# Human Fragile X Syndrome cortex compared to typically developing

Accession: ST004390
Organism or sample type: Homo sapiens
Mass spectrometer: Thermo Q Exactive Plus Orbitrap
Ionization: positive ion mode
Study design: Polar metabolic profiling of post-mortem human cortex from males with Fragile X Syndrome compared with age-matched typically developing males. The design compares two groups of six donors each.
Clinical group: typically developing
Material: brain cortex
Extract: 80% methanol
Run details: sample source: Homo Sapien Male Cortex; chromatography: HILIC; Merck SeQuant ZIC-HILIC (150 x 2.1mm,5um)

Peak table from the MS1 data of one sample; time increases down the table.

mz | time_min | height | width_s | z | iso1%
660.915 | 9.81 | 1.6e5 | 11 | - | -
414.884 | 9.81 | 1.3e5 | 33 | - | -
198.076 | 9.81 | 8.4e4 | 7 | - | -
380.131 | 9.81 | 8.3e4 | 19 | - | -
114.128 | 9.81 | 6.6e4 | 10 | - | -
109.101 | 9.81 | 5.0e4 | 10 | - | -
709.791 | 9.83 | 5.4e5 | 30 | - | -
150.027 | 9.83 | 1.1e5 | 66 | - | -
357.055 | 9.83 | 1.1e5 | 22 | - | -
709.934 | 9.86 | 6.3e5 | 26 | - | -
134.027 | 9.86 | 5.2e5 | 17 | - | -
621.569 | 9.86 | 3.0e5 | 25 | - | -
262.139 | 9.86 | 2.9e5 | 22 | - | -
245.056 | 9.86 | 2.7e5 | 14 | - | -
278.994 | 9.86 | 1.2e5 | 26 | - | -
621.694 | 9.88 | 3.1e5 | 7 | - | -
712.433 | 9.88 | 2.6e5 | 14 | - | -
709.647 | 9.88 | 2.1e5 | 10 | - | -
621.819 | 9.88 | 1.9e5 | 13 | - | -
112.051 | 9.88 | 1.1e5 | 22 | - | -
260.197 | 9.91 | 4.6e5 | 17 | - | -
273.037 | 9.91 | 2.4e5 | 20 | - | -
447.067 | 9.91 | 2.1e5 | 14 | - | -
122.027 | 9.91 | 2.1e5 | 47 | - | -
324.059 | 9.91 | 1.6e5 | 22 | - | -
660.629 | 9.91 | 1.5e5 | 16 | - | -
107.049 | 9.91 | 1.5e5 | 63 | - | -
578.302 | 9.91 | 1.1e5 | 17 | - | -
214.099 | 9.91 | 9.8e4 | 51 | - | -
150.058 | 9.91 | 7.3e4 | 42 | - | -
107.071 | 9.91 | 7.2e4 | 49 | - | -
219.005 | 9.93 | 2.6e5 | 17 | - | -
766.466 | 9.93 | 2.2e5 | 11 | - | -
212.091 | 9.93 | 1.7e5 | 19 | - | -
124.059 | 9.93 | 1.5e5 | 55 | - | -
712.363 | 9.93 | 1.5e5 | 9 | - | -
152.071 | 9.93 | 1.3e5 | 59 | - | -
237.016 | 9.93 | 1.2e5 | 16 | - | -
711.862 | 9.95 | 3.8e5 | 4 | - | -
710.363 | 9.95 | 3.6e5 | 9 | - | -
712.293 | 9.95 | 2.8e5 | 17 | - | -
213.094 | 9.95 | 8.8e4 | 40 | - | -
766.852 | 9.98 | 2.9e5 | 17 | - | -
287.064 | 9.98 | 1.9e5 | 17 | - | -
508.002 | 10.00 | 2.3e5 | 24 | - | -
120.081 | 10.00 | 1.8e5 | 158 | - | -
313.029 | 10.00 | 1.7e5 | 16 | - | -
830.339 | 10.00 | 1.3e5 | 13 | 3 | 169
618.198 | 10.00 | 1.1e5 | 9 | - | -
142.948 | 10.00 | 1.0e5 | 19 | - | -
562.154 | 10.00 | 7.0e4 | 6 | - | -
304.161 | 10.02 | 4.3e5 | 17 | - | -
74.061 | 10.02 | 2.9e5 | 76 | - | -
148.097 | 10.02 | 2.5e5 | 23 | - | -
346.125 | 10.02 | 1.2e5 | 29 | - | -
171.100 | 10.02 | 1.2e5 | 35 | - | -
198.097 | 10.02 | 1.0e5 | 14 | - | -
276.155 | 10.05 | 5.3e5 | 14 | - | -
191.066 | 10.05 | 3.9e5 | 19 | - | -
244.066 | 10.05 | 3.6e5 | 19 | - | -
158.027 | 10.05 | 2.4e5 | 16 | - | -
405.009 | 10.05 | 2.2e5 | 19 | - | -
187.071 | 10.05 | 1.9e5 | 10 | - | -
200.201 | 10.05 | 1.3e5 | 71 | - | -
281.030 | 10.05 | 1.2e5 | 7 | - | -
383.103 | 10.05 | 9.9e4 | 9 | - | -
398.993 | 10.07 | 1.5e5 | 19 | - | -
383.115 | 10.07 | 1.2e5 | 9 | - | -
334.124 | 10.07 | 1.1e5 | 24 | - | -
101.060 | 10.07 | 1.1e5 | 71 | - | -
182.084 | 10.07 | 9.8e4 | 13 | - | -
301.017 | 10.10 | 1.7e5 | 16 | - | -
274.014 | 10.12 | 5.2e5 | 17 | - | -
234.077 | 10.12 | 2.8e5 | 11 | - | -
828.087 | 10.12 | 2.6e5 | 24 | - | -
827.919 | 10.12 | 1.7e5 | 21 | - | -
97.992 | 10.12 | 1.1e5 | 94 | - | -
305.165 | 10.12 | 8.1e4 | 10 | - | -
104.073 | 10.14 | 6.4e5 | 14 | - | -
221.186 | 10.14 | 1.1e5 | 7 | - | -
621.569 | 10.17 | 2.3e5 | 23 | - | -
280.162 | 10.17 | 1.0e5 | 81 | - | -
205.118 | 10.19 | 4.0e5 | 14 | - | -
734.535 | 10.19 | 3.2e5 | 19 | - | -
89.060 | 10.21 | 9.7e4 | 13 | - | -
712.005 | 10.24 | 4.7e5 | 9 | - | -
632.173 | 10.24 | 2.2e5 | 24 | - | -
766.851 | 10.24 | 2.1e5 | 14 | - | -
408.161 | 10.24 | 1.6e5 | 16 | - | -
152.057 | 10.24 | 1.6e5 | 23 | - | -
131.053 | 10.24 | 1.2e5 | 10 | - | -
664.540 | 10.24 | 1.2e5 | 14 | - | -
182.084 | 10.24 | 8.9e4 | 23 | - | -
104.127 | 10.26 | 3.1e5 | 10 | - | -
621.066 | 10.26 | 2.2e5 | 7 | - | -
116.107 | 10.26 | 1.2e5 | 59 | - | -
210.197 | 10.26 | 1.1e5 | 86 | - | -
364.065 | 10.29 | 5.6e5 | 17 | - | -
104.119 | 10.29 | 5.4e5 | 16 | - | -
104.090 | 10.29 | 2.8e5 | 21 | - | -
